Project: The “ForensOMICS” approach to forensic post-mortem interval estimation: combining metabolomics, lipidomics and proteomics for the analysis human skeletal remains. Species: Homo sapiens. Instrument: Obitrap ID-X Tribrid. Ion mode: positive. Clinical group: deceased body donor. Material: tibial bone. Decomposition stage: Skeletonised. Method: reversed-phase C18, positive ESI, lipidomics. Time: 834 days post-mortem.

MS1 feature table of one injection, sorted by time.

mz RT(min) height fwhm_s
467.4141 4.56 3.1e5 5
522.3169 4.56 2.9e5 5
932.1377 4.56 2.4e5 7
464.4315 4.62 6.5e5 6
492.4630 4.62 3.9e5 4
592.4938 4.63 3.0e5 6
448.4369 4.66 2.4e5 10
568.4008 4.73 4.4e5 3
539.3843 4.73 3.5e5 3
392.3377 4.73 2.9e5 3
485.3564 4.73 2.3e5 3
1064.7292 4.74 3.5e5 3
1050.6992 4.74 2.4e5 3
1041.6552 4.75 9.9e5 6
1067.6752 4.75 6.5e5 5
1019.6736 4.75 6.0e5 6
1027.6238 4.75 5.5e5 5
1053.6408 4.75 5.4e5 5
1045.6929 4.75 5.3e5 5
1031.6588 4.75 4.2e5 5
1076.7154 4.75 3.8e5 3
603.4923 4.75 3.7e5 7
1090.7488 4.75 2.7e5 6
602.4889 4.78 9.1e5 6
575.4088 4.78 6.9e5 8
1020.6764 4.78 3.9e5 6
620.4389 4.78 3.7e5 13
1005.6416 4.78 3.4e5 6
1032.6619 4.78 2.9e5 6
400.4155 4.78 2.6e5 5
1046.6972 4.78 2.6e5 7
443.3353 4.79 7.1e5 8
429.3191 4.79 4.8e5 7
827.6634 4.79 3.6e5 8
583.4335 4.79 3.0e5 6
681.5295 4.79 2.7e5 6
729.5500 4.79 2.4e5 5
724.5948 4.79 2.4e5 8
425.3624 4.80 4.9e5 5
501.3408 4.80 2.5e5 6
707.5684 4.80 2.3e5 8
541.3477 4.80 2.3e5 5
617.4987 4.81 5.4e5 5
634.5256 4.81 2.3e5 5
403.3789 4.82 3.7e5 16
1084.7628 4.82 2.8e5 5
662.5569 4.83 7.2e5 8
420.4056 4.83 4.7e5 7
750.6103 4.83 4.2e5 7
399.3088 4.83 3.7e5 9
510.4884 4.83 3.3e5 7
599.4635 4.83 2.7e5 6
1093.6936 4.84 4.1e5 6
487.3612 4.85 9.0e5 8
531.3870 4.85 8.5e5 8
619.4391 4.85 6.3e5 6
1115.6761 4.85 5.7e5 6
663.4641 4.85 5.6e5 3
473.3454 4.85 4.8e5 9
517.3721 4.85 4.8e5 9
707.4913 4.85 3.8e5 2
605.4233 4.85 3.7e5 2
649.4496 4.85 3.2e5 4
733.5844 4.85 2.9e5 8
616.4916 4.85 2.7e5 9
561.3974 4.86 4.0e5 8
562.4018 4.86 2.6e5 6
751.5177 4.86 2.6e5 8
393.2103 4.86 2.4e5 3
622.5407 4.87 5.1e5 4
1138.7536 4.87 4.2e5 6
550.4620 4.87 2.8e5 5
752.6244 4.87 2.4e5 10
693.5525 4.88 7.4e5 6
778.6417 4.88 5.9e5 6
1089.6604 4.89 6.3e5 3
710.5793 4.89 6.2e5 6
719.5686 4.90 8.7e5 6
1124.8234 4.90 5.6e5 10
1140.8198 4.90 4.3e5 5
865.5959 4.90 3.9e5 7
1112.7361 4.90 3.7e5 3
1169.8529 4.90 3.4e5 10
880.6145 4.90 3.3e5 8
922.6673 4.90 3.2e5 6
1097.7951 4.90 2.9e5 6
668.9840 4.90 2.9e5 6
478.4472 4.90 2.9e5 9
1184.8443 4.90 2.8e5 12
569.0685 4.90 2.7e5 5
492.8661 4.90 2.7e5 5
1052.8299 4.90 2.3e5 5
752.5186 4.90 2.2e5 12
859.1039 4.90 2.2e5 3
737.5981 4.93 4.6e5 8
482.4575 4.94 4.2e5 7
527.5150 4.94 3.6e5 7
585.4793 4.94 3.5e5 13
546.4423 4.94 2.6e5 6
368.3322 4.94 2.4e5 6
